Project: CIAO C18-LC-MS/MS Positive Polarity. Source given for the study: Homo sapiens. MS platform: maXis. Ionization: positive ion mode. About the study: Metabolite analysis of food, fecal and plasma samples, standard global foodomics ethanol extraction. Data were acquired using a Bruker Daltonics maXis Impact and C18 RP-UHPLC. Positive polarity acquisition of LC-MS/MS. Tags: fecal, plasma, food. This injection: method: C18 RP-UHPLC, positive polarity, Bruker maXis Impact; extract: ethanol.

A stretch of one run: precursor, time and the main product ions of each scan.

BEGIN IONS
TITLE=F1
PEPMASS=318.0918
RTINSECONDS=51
136.075 68
137.083 43
151.049 51
154.087 10
168.047 100
169.050 8
170.042 7
284.106 9
285.111 16
318.094 15
END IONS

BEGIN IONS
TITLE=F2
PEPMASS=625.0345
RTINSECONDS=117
393.971 3
455.988 2
475.994 3
477.990 5
540.006 12
558.017 4
622.029 100
623.032 19
END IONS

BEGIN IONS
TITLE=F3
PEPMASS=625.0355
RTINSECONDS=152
393.972 2
475.994 2
477.990 4
540.006 12
558.018 4
622.029 100
623.031 19
END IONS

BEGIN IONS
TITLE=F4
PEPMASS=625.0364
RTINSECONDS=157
393.970 3
455.987 2
475.994 3
477.989 4
540.006 12
558.016 4
622.029 100
623.032 19
END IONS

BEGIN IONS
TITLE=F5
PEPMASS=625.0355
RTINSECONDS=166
393.971 3
455.989 3
475.994 3
477.990 4
540.006 13
558.017 4
622.029 100
623.032 18
END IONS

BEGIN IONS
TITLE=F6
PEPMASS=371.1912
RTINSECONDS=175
84.042 6
208.098 9
226.032 76
227.035 19
228.024 9
236.095 17
237.105 13
269.075 100
270.076 18
295.089 23
END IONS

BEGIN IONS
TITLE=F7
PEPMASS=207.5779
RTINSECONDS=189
84.079 13
113.107 75
154.065 15
164.049 100
165.053 13
171.026 97
172.028 15
197.028 10
198.037 40
199.021 20
END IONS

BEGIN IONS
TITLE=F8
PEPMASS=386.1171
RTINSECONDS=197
211.087 4
214.031 5
237.103 100
238.108 14
263.117 11
285.068 6
338.149 26
339.153 4
340.112 4
386.118 12
END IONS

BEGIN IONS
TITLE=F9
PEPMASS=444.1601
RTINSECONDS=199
172.095 18
223.087 11
224.094 15
256.043 14
265.098 14
299.086 100
300.087 17
301.082 11
325.103 20
444.158 37
END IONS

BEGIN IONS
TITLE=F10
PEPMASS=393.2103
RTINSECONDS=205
120.081 8
149.032 5
166.090 8
244.123 6
367.123 5
374.199 7
380.106 7
391.195 7
391.237 5
393.210 100
END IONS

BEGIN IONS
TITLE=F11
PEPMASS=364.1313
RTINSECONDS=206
215.071 8
217.041 14
221.127 8
245.071 9
271.099 8
288.118 13
306.130 11
346.120 96
347.124 20
364.132 100
END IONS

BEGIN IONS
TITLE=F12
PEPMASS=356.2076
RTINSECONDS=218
116.106 10
122.059 8
134.047 9
149.071 100
150.054 20
180.012 8
180.035 19
180.065 10
212.038 80
327.122 19
END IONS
